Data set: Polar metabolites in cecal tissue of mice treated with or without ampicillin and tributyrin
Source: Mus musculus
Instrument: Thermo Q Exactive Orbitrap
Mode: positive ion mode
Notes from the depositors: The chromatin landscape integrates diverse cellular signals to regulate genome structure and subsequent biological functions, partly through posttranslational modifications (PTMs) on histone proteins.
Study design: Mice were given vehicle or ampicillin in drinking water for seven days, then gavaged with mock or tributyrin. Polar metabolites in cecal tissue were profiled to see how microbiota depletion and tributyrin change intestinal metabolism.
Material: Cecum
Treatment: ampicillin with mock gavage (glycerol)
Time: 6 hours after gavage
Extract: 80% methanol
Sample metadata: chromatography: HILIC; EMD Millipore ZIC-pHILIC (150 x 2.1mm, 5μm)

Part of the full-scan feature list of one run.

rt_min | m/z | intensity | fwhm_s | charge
14.13 | 130.050 | 5.8e7 | 19 | 1
14.13 | 84.044 | 7.2e6 | 19 | 1
14.13 | 176.092 | 2.4e6 | 13 | 1
14.13 | 171.076 | 1.9e6 | 19 | 1
14.13 | 148.073 | 1.4e6 | 19 | -
14.13 | 127.021 | 1.0e6 | 15 | -
14.13 | 104.107 | 8.0e5 | 8 | -
14.17 | 290.135 | 9.6e5 | 15 | 1
14.17 | 72.979 | 6.3e5 | 13 | -
14.26 | 90.091 | 7.4e5 | 58 | -
14.33 | 62.060 | 7.5e6 | 27 | 1
14.36 | 118.061 | 6.2e6 | 17 | 1
14.36 | 170.058 | 7.4e5 | 17 | -
14.45 | 76.039 | 7.3e6 | 16 | 1
14.49 | 133.061 | 1.3e7 | 16 | 1
14.49 | 266.123 | 2.7e6 | 19 | 1
14.49 | 87.055 | 1.2e6 | 16 | 1
14.49 | 228.098 | 9.8e5 | 17 | 1
14.49 | 155.043 | 6.5e5 | 12 | 1
14.68 | 136.062 | 7.8e5 | 82 | -
14.68 | 664.116 | 1.3e7 | 15 | 1
14.68 | 690.113 | 6.9e5 | 15 | 1
14.71 | 106.050 | 9.6e6 | 19 | 1
14.71 | 216.063 | 7.3e6 | 15 | 1
14.71 | 332.562 | 2.7e6 | 15 | 2
14.71 | 110.057 | 1.4e6 | 19 | -
14.71 | 242.059 | 7.1e5 | 15 | 1
14.71 | 88.039 | 6.4e5 | 17 | -
14.74 | 123.055 | 4.4e6 | 21 | 1
14.74 | 295.114 | 2.5e6 | 19 | 1
14.74 | 60.045 | 1.0e6 | 19 | -
14.77 | 176.103 | 5.6e7 | 17 | 1
14.77 | 159.076 | 1.7e7 | 17 | 1
14.77 | 348.070 | 9.2e6 | 17 | 1
14.77 | 113.071 | 1.1e6 | 17 | -
14.77 | 136.062 | 8.9e5 | 6 | 1
14.78 | 559.158 | 1.2e6 | 15 | 1
14.80 | 177.100 | 6.8e5 | 17 | 1
14.87 | 399.144 | 1.3e6 | 25 | 1
15.00 | 308.091 | 3.7e7 | 15 | 1
15.00 | 330.073 | 9.9e5 | 13 | 1
15.00 | 346.047 | 7.5e5 | 15 | 1
15.00 | 519.179 | 7.9e5 | 15 | 1
15.00 | 615.175 | 6.8e5 | 12 | 1
15.03 | 266.160 | 1.4e6 | 25 | 1
15.09 | 58.065 | 9.1e5 | 10 | -
15.10 | 491.157 | 7.7e5 | 12 | 1
15.16 | 185.071 | 7.6e5 | 21 | -
15.19 | 367.139 | 4.4e6 | 15 | 1
15.19 | 262.051 | 7.5e5 | 40 | -
15.22 | 184.073 | 2.3e8 | 23 | 1
15.25 | 206.055 | 1.1e6 | 23 | -
15.25 | 222.029 | 8.4e5 | 19 | -
15.28 | 72.979 | 7.5e5 | 15 | -
15.28 | 152.124 | 6.2e5 | 19 | -
15.32 | 148.060 | 1.3e8 | 17 | 1
15.32 | 151.626 | 6.0e7 | 17 | 2
15.32 | 130.050 | 1.8e7 | 17 | 1
15.32 | 84.044 | 7.2e6 | 17 | 1
15.32 | 102.055 | 6.7e6 | 17 | 1
15.32 | 154.074 | 3.6e6 | 17 | -
15.35 | 260.197 | 2.6e6 | 17 | 1
15.38 | 150.065 | 9.8e5 | 17 | -
15.48 | 652.229 | 1.4e6 | 11 | 1
15.51 | 144.618 | 7.6e5 | 21 | -
15.57 | 162.076 | 4.8e6 | 13 | 1
15.57 | 310.113 | 8.0e5 | 15 | 1
15.58 | 527.158 | 7.9e6 | 17 | 1
15.58 | 522.203 | 2.6e6 | 15 | 1
15.61 | 543.132 | 3.6e6 | 17 | 1
15.61 | 638.213 | 1.3e6 | 13 | 1
15.63 | 134.045 | 1.3e7 | 17 | 1
15.63 | 88.039 | 2.0e6 | 17 | 1
15.63 | 245.113 | 1.8e6 | 15 | 1
15.63 | 139.055 | 1.5e6 | 17 | -
15.63 | 116.034 | 8.0e5 | 15 | 1
15.63 | 90.091 | 7.7e5 | 225 | -
15.64 | 489.115 | 2.2e6 | 13 | 1
15.79 | 276.119 | 1.5e6 | 14 | 1
15.86 | 173.021 | 2.7e6 | 16 | 1
15.86 | 205.082 | 1.8e6 | 14 | 1
15.86 | 98.984 | 7.0e5 | 16 | -
15.89 | 231.097 | 7.7e5 | 16 | 1
15.93 | 560.079 | 1.0e6 | 16 | 1
15.99 | 233.149 | 2.5e6 | 16 | 1
16.02 | 428.036 | 1.1e6 | 17 | -
16.05 | 203.150 | 2.1e6 | 21 | 1
16.05 | 191.066 | 7.7e5 | 13 | 1
16.12 | 639.072 | 1.0e6 | 15 | 1
16.15 | 212.043 | 3.8e7 | 13 | 1
16.15 | 132.077 | 7.2e6 | 17 | 1
16.15 | 423.078 | 4.1e6 | 11 | 1
16.15 | 357.249 | 8.8e5 | 21 | 1
16.15 | 634.115 | 1.9e6 | 11 | 1
16.19 | 608.089 | 7.6e5 | 15 | 1
16.24 | 179.128 | 1.1e6 | 25 | -
16.25 | 560.090 | 1.0e6 | 13 | 1
16.27 | 114.066 | 1.0e7 | 50 | 1
16.27 | 175.144 | 2.7e6 | 21 | 1
16.27 | 192.032 | 1.9e6 | 21 | 1
16.27 | 196.040 | 1.1e6 | 21 | 1
16.27 | 349.054 | 9.8e5 | 17 | 1
16.27 | 353.062 | 8.9e5 | 11 | 1
16.27 | 296.097 | 8.8e5 | 19 | -
16.37 | 142.026 | 3.7e6 | 23 | -
16.38 | 689.211 | 1.1e6 | 17 | 1
16.44 | 242.642 | 2.0e6 | 16 | 2
16.44 | 59.061 | 7.1e5 | 271 | -
16.47 | 234.077 | 6.7e5 | 27 | -
16.57 | 250.051 | 1.3e6 | 20 | 1
16.60 | 161.128 | 2.5e6 | 18 | 1
16.77 | 527.158 | 8.9e5 | 23 | 1
16.86 | 212.095 | 1.4e7 | 165 | 1
16.86 | 522.203 | 1.2e6 | 21 | 1
16.89 | 189.160 | 5.9e6 | 19 | 1
16.89 | 308.091 | 2.4e6 | 44 | -
16.89 | 86.060 | 9.2e5 | 177 | -
16.89 | 239.139 | 9.1e5 | 171 | 1
16.92 | 171.113 | 1.7e6 | 301 | 1
16.92 | 205.118 | 1.2e6 | 13 | 1
16.92 | 214.091 | 6.7e5 | 148 | -
16.92 | 684.255 | 7.9e6 | 17 | 1
16.92 | 689.210 | 5.7e6 | 19 | 1
16.92 | 705.184 | 2.4e6 | 21 | 1
16.92 | 505.176 | 1.3e6 | 15 | 1
16.92 | 487.166 | 7.6e5 | 17 | 1
17.18 | 508.003 | 2.9e6 | 17 | 1
17.36 | 364.065 | 6.8e5 | 15 | 1
17.59 | 246.181 | 4.2e6 | 19 | -
17.78 | 277.103 | 1.1e6 | 14 | 1
17.78 | 309.165 | 1.0e6 | 23 | 1
18.04 | 60.056 | 1.4e7 | 48 | 1
18.17 | 161.128 | 6.1e6 | 21 | 1
18.17 | 471.218 | 7.7e6 | 11 | 1
18.17 | 635.141 | 1.7e6 | 11 | 1
18.20 | 84.911 | 1.5e6 | 26 | -
18.24 | 613.159 | 2.5e7 | 17 | 1
18.24 | 651.114 | 6.3e6 | 11 | 1
18.26 | 307.083 | 6.7e6 | 17 | 2
18.30 | 509.174 | 2.5e6 | 7 | 1
18.30 | 689.070 | 8.1e5 | 11 | 1
18.30 | 727.026 | 7.6e5 | 9 | 1
18.38 | 250.051 | 5.6e6 | 17 | 1
18.68 | 94.929 | 9.2e6 | 27 | -
18.68 | 176.875 | 4.3e6 | 24 | 1
18.68 | 96.928 | 1.5e6 | 27 | -
18.78 | 122.924 | 9.6e5 | 29 | -
18.84 | 160.901 | 2.7e6 | 14 | 1
18.91 | 78.956 | 3.1e6 | 16 | -
18.97 | 144.927 | 4.2e6 | 16 | 1
19.10 | 128.953 | 1.3e7 | 21 | 1
19.10 | 90.976 | 4.0e6 | 25 | 1
19.10 | 234.918 | 6.8e5 | 19 | -
19.13 | 62.982 | 3.9e6 | 25 | -
19.13 | 64.016 | 3.7e6 | 29 | 1
19.13 | 168.946 | 1.6e6 | 19 | -
19.13 | 198.956 | 7.3e5 | 21 | -
19.20 | 234.077 | 7.6e5 | 37 | 1
19.23 | 147.113 | 5.6e6 | 17 | 1
19.23 | 130.086 | 1.3e6 | 19 | 1
19.23 | 155.127 | 1.1e6 | 17 | -
19.58 | 175.119 | 3.0e7 | 29 | 1
19.58 | 185.127 | 1.1e7 | 29 | 1
19.58 | 59.061 | 6.3e5 | 514 | -
20.21 | 72.081 | 8.0e5 | 93 | -
20.24 | 89.107 | 6.4e5 | 87 | 1
22.13 | 90.091 | 2.7e6 | 8 | 1
22.69 | 188.176 | 4.3e6 | 42 | 1
25.31 | 100.076 | 6.9e5 | 114 | -
25.38 | 79.021 | 7.9e5 | 581 | -
25.41 | 100.112 | 1.6e6 | 817 | -
26.77 | 88.112 | 1.2e6 | 548 | 1
26.77 | 102.128 | 8.8e5 | 612 | -
26.77 | 74.096 | 7.9e5 | 721 | 1
26.94 | 276.196 | 1.5e6 | 14 | 1
26.97 | 172.133 | 7.8e5 | 48 | 1
